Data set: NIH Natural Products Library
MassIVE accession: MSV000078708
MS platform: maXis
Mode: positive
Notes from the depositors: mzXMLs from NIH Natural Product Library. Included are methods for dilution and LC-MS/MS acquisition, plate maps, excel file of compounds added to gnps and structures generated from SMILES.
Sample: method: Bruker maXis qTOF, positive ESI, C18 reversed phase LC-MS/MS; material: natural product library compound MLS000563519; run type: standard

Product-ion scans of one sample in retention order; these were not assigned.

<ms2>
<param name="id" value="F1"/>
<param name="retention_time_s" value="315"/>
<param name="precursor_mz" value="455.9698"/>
<mzs>229.088 168.041 217.084 201.093 170.069 215.074 167.045 166.034 282.765 130.078 103.055 183.082 159.084 154.034 376.831 125.016 129.980 154.076 184.115 202.101 214.057 155.066 274.097 139.032 116.052 137.135 241.179 259.185 429.126 202.067 212.056 237.140 316.153 239.154 410.100 371.134</mzs>
<intensities>999 912 824 776 679 572 553 524 514 504 485 475 446 427 427 417 388 388 388 378 378 359 359 349 340 340 330 330 330 320 320 320 291 271 271 262</intensities>
</ms2>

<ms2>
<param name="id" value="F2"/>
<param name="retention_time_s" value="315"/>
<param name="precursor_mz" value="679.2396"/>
<mzs>146.096 111.106 339.948 278.219 674.693 110.058 241.930 441.308 211.086 320.920 401.245 613.136 325.924 408.707 599.619 281.108 593.251 263.222 308.353 317.127 565.104 603.842 375.079 403.045 502.047 652.148 185.080 501.886 670.022 262.886 313.192 374.077 635.328 470.832 489.347 500.082</mzs>
<intensities>999 968 765 718 718 687 687 687 671 671 671 671 655 640 625 609 593 577 577 577 577 577 562 562 562 562 546 546 546 531 531 515 515 500 500 500</intensities>
</ms2>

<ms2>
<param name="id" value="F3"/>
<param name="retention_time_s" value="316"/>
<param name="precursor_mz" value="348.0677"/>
<mzs>206.084 290.146 205.076 191.061 145.045 141.150 190.042 96.998 112.101 202.101 160.035 173.046 192.057 198.804 231.080 289.146 124.045 147.046 162.055 145.097 197.132 204.066 277.694 291.160 202.897 230.073 134.113 236.898 158.124</mzs>
<intensities>999 523 470 404 357 321 309 303 297 280 268 262 262 256 256 256 250 238 232 226 220 214 214 208 172 166 137 113 54</intensities>
</ms2>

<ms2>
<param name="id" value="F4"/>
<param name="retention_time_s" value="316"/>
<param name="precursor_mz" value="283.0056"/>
<mzs>239.067 267.073 240.077 268.069 251.151 225.053 180.038 100.070 238.066 194.931 174.019 226.202 269.073 265.095 270.128 111.079 226.055 114.150 242.887 270.073 185.025</mzs>
<intensities>999 932 714 537 454 420 386 378 369 353 344 344 311 285 285 277 269 176 176 118 42</intensities>
</ms2>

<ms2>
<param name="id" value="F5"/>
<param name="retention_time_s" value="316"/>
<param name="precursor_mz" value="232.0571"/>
<mzs>160.078 188.072 175.102 189.073 190.076 203.094 105.075 132.058 119.076 202.087 176.068 122.127 160.042</mzs>
<intensities>999 981 415 361 277 219 201 192 183 170 165 147 94</intensities>
</ms2>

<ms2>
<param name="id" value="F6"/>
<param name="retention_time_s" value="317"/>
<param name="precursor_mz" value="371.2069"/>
<mzs>268.264 269.270 165.015 109.099 269.024 185.088 211.205 169.041 161.137 267.768 288.994 237.867 318.998 287.214 300.919 368.337 138.137 311.208 187.097 166.892</mzs>
<intensities>999 192 138 128 128 120 115 112 110 107 107 102 89 84 79 77 74 72 66 38</intensities>
</ms2>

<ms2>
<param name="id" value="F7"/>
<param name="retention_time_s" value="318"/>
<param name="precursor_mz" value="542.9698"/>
<mzs>326.997 223.102 401.217 353.022 360.945 438.107 259.038 396.000 130.930 166.047 294.020 241.039 434.200 121.869 194.900 219.154 412.829 442.479 343.020 427.108 323.049 325.059 522.233 150.969 322.041 404.029 362.073 209.084 264.036 291.092 304.083 326.068 341.867 224.904 264.201 320.906</mzs>
<intensities>999 861 827 810 793 775 758 758 741 741 741 724 724 706 706 706 706 706 689 689 672 672 672 654 654 654 638 603 568 568 568 568 568 551 551 551</intensities>
</ms2>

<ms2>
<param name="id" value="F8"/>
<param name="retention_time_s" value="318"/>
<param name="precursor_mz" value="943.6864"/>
<mzs>446.087 591.769 389.971 158.956 132.988 217.134 279.964 437.220 741.766 120.988 300.891 437.186 454.890 424.857 767.246 565.127 280.087 816.924 853.603 405.185 551.111 579.247 715.102 427.145 870.291 386.809 445.780 667.171 258.861 791.017 816.276 707.448 292.254 890.000</mzs>
<intensities>999 961 941 865 807 807 807 788 788 768 749 749 730 711 692 653 634 615 576 519 519 519 519 500 480 423 403 384 365 327 288 269 250 96</intensities>
</ms2>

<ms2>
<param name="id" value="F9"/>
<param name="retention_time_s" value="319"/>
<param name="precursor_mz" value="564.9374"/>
<mzs>389.381 562.693 267.045 437.201 310.302 563.420 179.099 481.978 299.040 248.107 509.305 563.370 423.971 436.973 478.179 415.859 563.316 345.904 224.994 349.065 495.259 103.038 158.187 555.127</mzs>
<intensities>999 919 819 819 719 719 700 659 620 600 579 579 540 520 520 440 380 360 260 260 220 100 100 100</intensities>
</ms2>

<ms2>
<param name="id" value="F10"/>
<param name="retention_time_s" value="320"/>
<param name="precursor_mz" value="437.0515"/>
<mzs>360.865 172.016 187.021 233.114 376.984 128.106 187.939 207.125 225.158 107.051 214.911 303.125 121.038 413.302 203.169 295.085 332.162 354.316 221.156 198.944 119.084 237.115 321.323 409.221 288.057 205.037 192.046 326.959</mzs>
<intensities>999 945 927 927 927 854 781 745 727 709 709 709 690 672 654 636 636 636 618 599 581 581 563 563 527 436 345 273</intensities>
</ms2>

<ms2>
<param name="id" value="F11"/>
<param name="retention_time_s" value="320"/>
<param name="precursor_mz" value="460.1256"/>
<mzs>105.070 106.074 208.113 338.159 105.024 209.106 241.075 264.145 347.022 371.195 103.052 105.040 99.923 251.144 265.126 337.171 428.227 107.075 401.272 317.052 420.225 163.049 253.161</mzs>
<intensities>999 196 177 155 133 102 99 99 97 97 95 92 90 90 90 87 87 85 78 65 65 63 53</intensities>
</ms2>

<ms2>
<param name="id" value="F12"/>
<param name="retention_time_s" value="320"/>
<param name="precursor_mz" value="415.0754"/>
<mzs>119.086 108.093 402.038 140.955 178.873 117.083 120.096 134.064 218.956 117.069 111.959 159.119 107.085 394.887 135.085 115.055 300.943 114.052 129.053 108.997 326.132 133.063 135.077 413.261 119.114 229.090 148.107 113.992</mzs>
<intensities>999 133 117 111 103 99 99 97 93 91 89 89 85 85 83 77 77 72 72 70 68 66 66 66 62 54 52 38</intensities>
</ms2>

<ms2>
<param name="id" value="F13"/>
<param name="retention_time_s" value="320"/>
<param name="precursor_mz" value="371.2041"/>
<mzs>355.249 268.264 174.134 145.097 269.258 135.115 165.089 135.073 146.103 157.099 239.184 185.126 143.082 153.067 284.152 131.087 147.113 247.183 187.149 261.188 185.072 241.199 199.133 334.204 282.243 131.003 170.919</mzs>
<intensities>999 518 455 446 437 410 410 401 401 401 384 366 339 321 321 312 312 312 303 303 294 294 277 241 232 223 214</intensities>
</ms2>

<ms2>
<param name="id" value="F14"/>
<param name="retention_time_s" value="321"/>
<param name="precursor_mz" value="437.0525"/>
<mzs>303.122 335.201 144.982 107.079 120.089 349.172 316.022 390.458 271.077 162.065 196.219 107.969 131.087 207.980 257.249 388.800 385.421 169.120 318.031 196.194 318.933 433.378 139.939 432.980 435.195 432.256 435.236 433.681</mzs>
<intensities>999 456 447 430 430 412 386 377 333 324 324 307 298 298 298 298 289 281 272 254 245 245 237 237 228 202 202 166</intensities>
</ms2>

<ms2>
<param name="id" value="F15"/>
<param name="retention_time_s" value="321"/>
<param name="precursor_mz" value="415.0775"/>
<mzs>119.086 107.085 120.089 133.064 413.274 135.080 103.054 241.140 259.938 151.079 104.063 105.070 134.070 145.104 108.087 132.951 151.106 188.048 264.971 119.043 117.070 114.970 227.013 109.943 136.083 189.991 103.927 105.894 143.088 230.167 111.062</mzs>
<intensities>999 191 176 122 122 74 61 59 58 57 56 55 55 51 50 50 50 50 48 47 46 44 43 41 40 40 39 39 37 35 33</intensities>
</ms2>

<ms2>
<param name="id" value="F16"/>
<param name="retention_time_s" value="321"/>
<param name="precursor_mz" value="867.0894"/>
<mzs>453.166 454.170 455.170 437.192 438.198</mzs>
<intensities>999 343 179 66 32</intensities>
</ms2>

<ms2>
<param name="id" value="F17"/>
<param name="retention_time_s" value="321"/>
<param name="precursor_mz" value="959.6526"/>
<mzs>437.188 399.170 440.066 772.934 438.188 527.233 800.690 277.044 688.074 393.907 609.985 823.262 633.837 865.635 133.981 543.136 907.745 667.108 753.099 691.268 828.999 685.222 425.755 830.427 616.812 957.595 221.973 849.519 487.094 815.167 566.594 346.011</mzs>
<intensities>999 465 396 379 362 327 327 301 301 293 293 267 258 250 241 241 241 233 233 215 215 207 198 198 190 190 181 181 155 155 103 43</intensities>
</ms2>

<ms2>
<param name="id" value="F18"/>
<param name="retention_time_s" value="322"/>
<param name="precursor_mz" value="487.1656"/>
<mzs>166.031 185.113 119.085 151.025 95.085 205.017 210.984 341.226 205.057 105.069 304.124 209.259 441.315 185.098 185.108 445.233 253.937 352.744 144.082 446.289 310.151 456.309 445.274 329.183</mzs>
<intensities>999 982 898 812 796 796 796 762 728 711 711 677 677 660 610 576 559 525 508 508 474 389 339 254</intensities>
</ms2>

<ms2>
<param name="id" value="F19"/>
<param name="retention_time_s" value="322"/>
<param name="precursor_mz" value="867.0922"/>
<mzs>453.165 454.169 455.170 456.172 457.165 437.187 294.217 820.169 261.239</mzs>
<intensities>999 142 139 96 46 43 38 37 34</intensities>
</ms2>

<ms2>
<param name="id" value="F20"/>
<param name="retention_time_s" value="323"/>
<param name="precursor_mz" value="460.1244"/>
<mzs>105.070 103.053 338.152 120.083 300.187 245.097 406.291 247.727 105.028 185.099 262.112 196.861 96.886 169.084 193.095 310.169 266.158 329.920 126.059 311.154 235.096 413.237 210.129 183.092 242.096 166.982 236.279</mzs>
<intensities>999 304 221 217 205 194 194 182 174 158 150 146 138 138 134 134 130 122 118 118 111 111 107 103 87 75 39</intensities>
</ms2>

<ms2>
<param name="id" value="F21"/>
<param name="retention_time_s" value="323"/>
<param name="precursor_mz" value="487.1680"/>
<mzs>342.845 407.307 438.331 287.162 234.066 445.274 300.856 113.935 323.370 278.294 348.150 264.952 269.843 239.129 316.121 330.177 132.078 345.027 183.095 471.141 399.826 453.350 200.074 444.150 439.999 448.068 447.096 447.247</mzs>
<intensities>999 927 910 892 820 767 749 732 732 713 713 696 678 660 642 642 624 624 553 535 482 464 446 410 392 285 196 178</intensities>
</ms2>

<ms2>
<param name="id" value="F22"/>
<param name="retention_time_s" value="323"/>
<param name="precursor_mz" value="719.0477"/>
<mzs>437.193 438.198 304.322 439.204 295.707 554.733 706.225 529.127 378.838 153.114 271.002 307.179 676.419 222.134 343.137 506.250 305.083 717.359 587.496 398.836 453.155 565.112 438.152 464.049 405.173 571.042 238.957 454.788 685.696</mzs>
<intensities>999 789 436 428 360 338 323 308 300 278 278 278 248 240 233 233 218 210 195 180 180 180 158 135 128 128 120 113 38</intensities>
</ms2>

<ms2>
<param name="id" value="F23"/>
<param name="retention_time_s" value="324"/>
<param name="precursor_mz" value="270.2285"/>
<mzs>158.190 135.080 136.016 138.968 115.057 245.212 227.178 103.057 117.064 192.134 263.961 215.176 257.182</mzs>
<intensities>999 345 182 182 166 155 139 128 116 112 97 89 39</intensities>
</ms2>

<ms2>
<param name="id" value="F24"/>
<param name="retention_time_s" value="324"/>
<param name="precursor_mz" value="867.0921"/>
<mzs>453.166 454.177 452.029 344.129 308.912 420.968 122.919 129.989 453.214 359.105 437.182 507.402 523.032 179.064 135.004 249.831 425.106 455.157 605.324 190.996 578.782 191.071 338.994 395.148 359.931 750.888 852.376 454.147 464.199 691.184 857.380 374.053 513.824 233.117 335.077 287.162</mzs>
<intensities>999 634 623 462 440 430 419 419 419 408 408 408 408 398 387 387 387 387 387 376 376 365 365 354 344 344 344 333 322 322 322 311 311 301 290 279</intensities>
</ms2>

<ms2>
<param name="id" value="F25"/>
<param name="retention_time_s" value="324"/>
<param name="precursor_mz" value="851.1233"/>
<mzs>437.191 460.980 735.053 509.821 438.179 249.010 307.968 849.415 156.945 572.517 224.865 268.971 652.126 217.131 697.672 565.089 847.948 203.098 322.973 634.308 655.714 689.986 807.129 470.089 765.080 347.894 647.712 808.016 435.016 610.727 651.054 808.984 271.077 375.147 504.800 568.956</mzs>
<intensities>999 378 364 344 304 277 270 270 257 257 236 236 216 209 209 203 196 189 189 189 189 189 182 175 175 169 169 169 155 155 155 155 149 149 149 149</intensities>
</ms2>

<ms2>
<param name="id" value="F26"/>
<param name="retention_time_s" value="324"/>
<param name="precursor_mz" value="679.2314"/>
<mzs>677.442 108.058 277.153 293.940 380.995 608.609 364.990 422.992 444.851 439.219 95.085 187.059 469.139 358.886 122.124 524.800 595.225 392.072 415.153 437.194 513.847 564.138 565.145 307.060 477.044 629.710 641.708 159.081 285.119 664.140 363.884 268.162 373.245 383.150 187.102 267.198</mzs>
<intensities>999 478 444 435 410 401 384 376 376 350 341 341 341 333 324 316 316 307 307 307 307 307 307 299 299 299 299 282 282 273 265 256 256 256 248 248</intensities>
</ms2>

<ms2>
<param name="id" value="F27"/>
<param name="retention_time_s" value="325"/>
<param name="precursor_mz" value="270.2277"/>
<mzs>158.189 156.170 159.190 250.205 112.043 117.070 149.094 131.090 250.120 159.109 153.003 231.152 115.953 118.065 113.931 161.131 212.136 138.151 100.072 157.989</mzs>
<intensities>999 244 174 165 146 143 143 123 123 112 109 109 101 101 93 90 87 81 70 53</intensities>
</ms2>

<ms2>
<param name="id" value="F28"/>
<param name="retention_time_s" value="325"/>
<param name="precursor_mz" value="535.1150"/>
<mzs>329.107 410.205 410.244 471.025 126.953 172.918 338.899 141.069 258.061 410.684 407.801 283.106 326.002 107.967 314.855 278.215 411.205 169.100 259.079 327.755 533.250 533.337 329.241 330.126 488.320 533.370 133.986 188.991 342.949 441.098 521.146 373.226 284.108 451.272 285.781 254.061</mzs>
<intensities>999 799 406 353 333 333 326 320 313 306 286 273 273 253 246 240 240 233 233 226 226 226 206 200 200 186 180 173 166 166 166 160 146 140 133 127</intensities>
</ms2>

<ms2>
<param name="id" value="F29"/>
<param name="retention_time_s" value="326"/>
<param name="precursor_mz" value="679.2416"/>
<mzs>570.913 431.102 331.024 439.140 151.074 495.104 395.224 332.939 633.031 333.207 595.968 399.015 580.114 165.926 399.249 121.104 189.117 237.158 343.132 677.429 299.763 361.330 422.145 498.751 437.192 672.346 677.320 366.836 400.869 594.259 676.911 465.156 535.278 506.161 331.393 670.495</mzs>
<intensities>999 960 921 862 803 803 784 764 744 725 705 686 686 666 647 568 568 568 568 568 548 548 548 548 529 529 529 509 490 490 451 431 431 392 352 352</intensities>
</ms2>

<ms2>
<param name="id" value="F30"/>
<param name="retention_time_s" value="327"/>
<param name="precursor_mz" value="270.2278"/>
<mzs>158.188 115.917 138.963 243.930 107.046 120.955 179.038 149.980 259.826</mzs>
<intensities>999 277 270 270 263 257 236 155 34</intensities>
</ms2>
